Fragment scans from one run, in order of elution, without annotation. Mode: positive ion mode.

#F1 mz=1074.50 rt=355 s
112.8973 [0.345]  211.0878 [0.548]  972.5278 [0.319]
1004.5936 [0.324]  1008.8368 [0.433]  1048.3429 [0.331]
1052.3018 [0.442]  1054.4220 [0.443]  1056.2773 [0.775]
1058.0543 [0.776]  1059.1478 [0.555]  1059.4972 [0.555]
1060.3937 [0.666]  1060.7157 [0.333]  1061.3367 [1.000]
1061.4930 [0.777]  1062.3490 [1.000]  1062.8165 [0.333]
1063.0673 [0.445]  1063.8041 [0.445]  1064.4858 [0.445]
1067.9073 [0.446]  1068.4315 [0.334]  1069.4401 [0.223]
1070.1145 [0.223]  1070.6597 [0.446]  1070.7705 [0.446]
1072.0232 [0.335]

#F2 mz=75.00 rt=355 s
50.0144 [0.018]  51.0206 [0.027]  52.9998 [0.208]
53.0359 [0.014]  55.0159 [0.024]  55.0536 [0.014]
56.0471 [0.057]  58.0295 [0.039]  58.0656 [0.059]
59.0485 [1.000]  60.0506 [0.168]  60.0783 [0.094]
61.0375 [0.159]  65.0397 [0.020]  69.0441 [0.148]
70.0647 [0.069]  72.9336 [0.049]

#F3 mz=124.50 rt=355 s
55.0553 [0.122]  58.0661 [0.544]  59.0500 [0.312]
59.0729 [0.137]  65.0398 [0.131]  69.0712 [0.082]
70.0643 [0.141]  71.0507 [0.049]  72.0816 [0.080]
73.0650 [0.129]  77.0391 [0.141]  79.0556 [0.068]
81.0706 [0.056]  86.0966 [0.085]  89.0572 [0.051]
91.0561 [0.105]  93.0703 [0.054]  100.0764 [0.052]
103.0540 [0.087]  104.1120 [0.059]  107.0649 [0.077]
108.0867 [0.060]  115.0564 [0.046]  118.0868 [1.000]
120.0827 [0.108]  121.0283 [0.153]  121.0931 [0.101]
122.0997 [0.052]

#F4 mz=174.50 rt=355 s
59.0611 [0.168]  69.0705 [0.366]  70.0659 [0.396]
71.0671 [0.080]  77.0396 [0.094]  86.0968 [1.000]
87.1002 [0.098]  91.0557 [0.062]  103.0561 [0.221]
105.0710 [0.264]  112.0751 [0.144]  115.0752 [0.083]
116.0708 [0.087]  120.0811 [0.724]  121.0843 [0.079]
127.1233 [0.860]  128.1262 [0.084]  132.1028 [0.193]
133.0642 [0.318]  135.0424 [0.060]  149.0232 [0.115]
155.1172 [0.111]  156.1001 [0.181]  157.1018 [0.060]
158.0811 [0.096]  160.0739 [0.088]  162.1126 [0.063]
166.0884 [0.067]

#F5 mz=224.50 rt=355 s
59.0600 [0.056]  105.0688 [0.024]  115.0546 [0.124]
116.0585 [0.028]  117.0585 [0.086]  118.0614 [0.018]
130.0665 [0.025]  131.0724 [0.015]  132.0812 [0.136]
133.0616 [0.077]  142.0659 [0.050]  143.0730 [0.045]
149.0242 [0.039]  159.0671 [0.077]  160.0757 [1.000]
161.0800 [0.154]  173.1293 [0.026]  184.0939 [0.016]
195.1166 [0.018]  201.1018 [0.017]  202.1072 [0.021]
203.0535 [0.022]  205.1585 [0.035]  211.0873 [0.015]
217.1034 [0.026]  218.1276 [0.292]  219.1310 [0.068]
220.1163 [0.034]

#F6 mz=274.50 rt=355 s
57.0700 [0.030]  86.0961 [0.022]  87.0444 [0.021]
104.1080 [0.097]  118.0853 [0.017]  121.0308 [0.038]
123.0465 [0.016]  125.0005 [0.050]  127.0422 [0.018]
149.0245 [1.000]  150.0289 [0.117]  150.0799 [0.025]
159.0849 [0.020]  173.1286 [0.017]  175.1132 [0.023]
184.0754 [0.023]  189.1312 [0.019]  192.1011 [0.020]
193.0880 [0.028]  205.0872 [0.089]  219.1289 [0.021]
221.0175 [0.025]  252.1614 [0.038]  258.1140 [0.130]
259.1240 [0.033]  262.1245 [0.023]  270.2804 [0.031]
271.1986 [0.026]

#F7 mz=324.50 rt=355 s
69.0689 [0.068]  84.0787 [0.079]  112.8969 [0.122]
118.0848 [0.425]  120.0774 [0.071]  127.1214 [0.070]
130.0852 [0.123]  147.1128 [0.125]  156.0995 [0.127]
160.0766 [0.155]  166.0822 [0.068]  173.1283 [1.000]
174.1311 [0.109]  180.0865 [0.080]  197.9249 [0.155]
218.1284 [0.258]  264.1224 [0.086]  274.0930 [0.072]
301.1526 [0.125]  302.2090 [0.648]  303.2061 [0.100]
308.1655 [0.068]  310.1311 [0.253]  315.1573 [0.077]
315.1883 [0.086]  316.1703 [0.090]  317.1184 [0.098]
321.9128 [0.078]

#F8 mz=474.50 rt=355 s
147.0648 [0.199]  149.0447 [0.106]  207.0331 [0.205]
218.1265 [0.107]  221.0857 [0.438]  222.0891 [0.118]
223.0668 [0.098]  281.0524 [0.218]  295.1054 [0.401]
297.1035 [0.135]  324.9870 [0.100]  341.0188 [1.000]
342.0214 [0.372]  343.0188 [0.236]  359.0342 [0.105]
369.1265 [0.441]  370.1264 [0.156]  429.0942 [0.809]
430.0918 [0.503]  431.0912 [0.376]  445.1243 [0.907]
446.1245 [0.541]  447.1205 [0.288]  448.1214 [0.099]
459.1771 [0.214]  460.1806 [0.173]  462.1485 [0.174]
463.1521 [0.100]

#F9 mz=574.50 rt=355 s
112.8915 [0.280]  147.0626 [0.174]  195.1144 [0.183]
211.0856 [0.241]  212.8497 [0.243]  217.0880 [0.245]
218.0159 [0.212]  221.0844 [0.231]  222.0887 [0.196]
233.0666 [0.219]  272.7903 [0.178]  320.7130 [0.212]
355.0586 [0.268]  370.7494 [0.183]  379.0617 [0.185]
383.0866 [0.186]  387.0454 [0.187]  389.2179 [0.187]
421.1607 [0.195]  423.0392 [0.195]  442.2307 [0.199]
515.1451 [0.215]  552.2332 [0.501]  560.2601 [0.224]
568.2875 [0.170]  569.2864 [0.170]  570.3093 [0.170]
572.3249 [1.000]

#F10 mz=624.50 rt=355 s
112.8979 [0.086]  147.0669 [0.057]  221.0849 [0.338]
266.9977 [0.238]  269.0000 [0.098]  281.0515 [0.244]
282.0464 [0.108]  295.0994 [0.154]  298.0775 [0.103]
326.9666 [0.062]  355.0666 [0.912]  356.0717 [0.356]
357.0726 [0.186]  400.9750 [0.085]  415.0448 [0.069]
416.0594 [0.087]  440.0210 [0.054]  512.7695 [0.077]
601.3214 [0.126]  603.2210 [0.063]  610.1816 [1.000]
611.1810 [0.637]  612.1808 [0.562]  613.1900 [0.319]
614.1794 [0.339]  617.2868 [0.063]  618.2489 [0.213]
620.5331 [0.064]

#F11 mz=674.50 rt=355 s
112.8937 [0.217]  147.0632 [0.248]  221.0813 [0.462]
223.0565 [0.318]  226.0184 [0.145]  249.0394 [0.134]
268.0027 [0.174]  295.1064 [0.221]  296.0719 [0.293]
302.7477 [0.148]  341.0160 [0.475]  342.0187 [0.197]
343.0179 [0.179]  355.0666 [0.485]  356.0755 [0.201]
357.0768 [0.161]  369.1289 [0.164]  414.0713 [0.173]
429.0939 [1.000]  430.0955 [0.443]  431.0886 [0.645]
483.9205 [0.187]  610.6384 [0.158]  650.3232 [0.410]
656.2977 [0.327]  659.1039 [0.109]  659.3826 [0.632]
665.3473 [0.110]

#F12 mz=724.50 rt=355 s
112.8974 [0.375]  114.8932 [0.196]  211.0921 [0.229]
219.0249 [0.216]  233.9946 [0.185]  242.0004 [0.227]
254.8246 [0.231]  320.7147 [0.196]  412.7333 [0.196]
428.0849 [0.200]  438.1271 [0.152]  520.6180 [0.165]
538.1405 [0.224]  570.5251 [0.173]  628.4771 [0.242]
631.8448 [0.243]  699.8533 [0.192]  700.7951 [0.192]
701.3560 [0.512]  703.3931 [1.000]  704.3965 [0.421]
705.3897 [0.642]  705.9374 [0.321]  707.1949 [0.193]
710.3383 [0.195]  717.6057 [0.194]  722.3195 [0.195]
722.6914 [0.195]

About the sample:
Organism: Homo sapiens
Acquired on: TripleTOF 5600+
Method: SWATH positive mode
Clinical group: NASH without carcinoma
Material: serum
Title: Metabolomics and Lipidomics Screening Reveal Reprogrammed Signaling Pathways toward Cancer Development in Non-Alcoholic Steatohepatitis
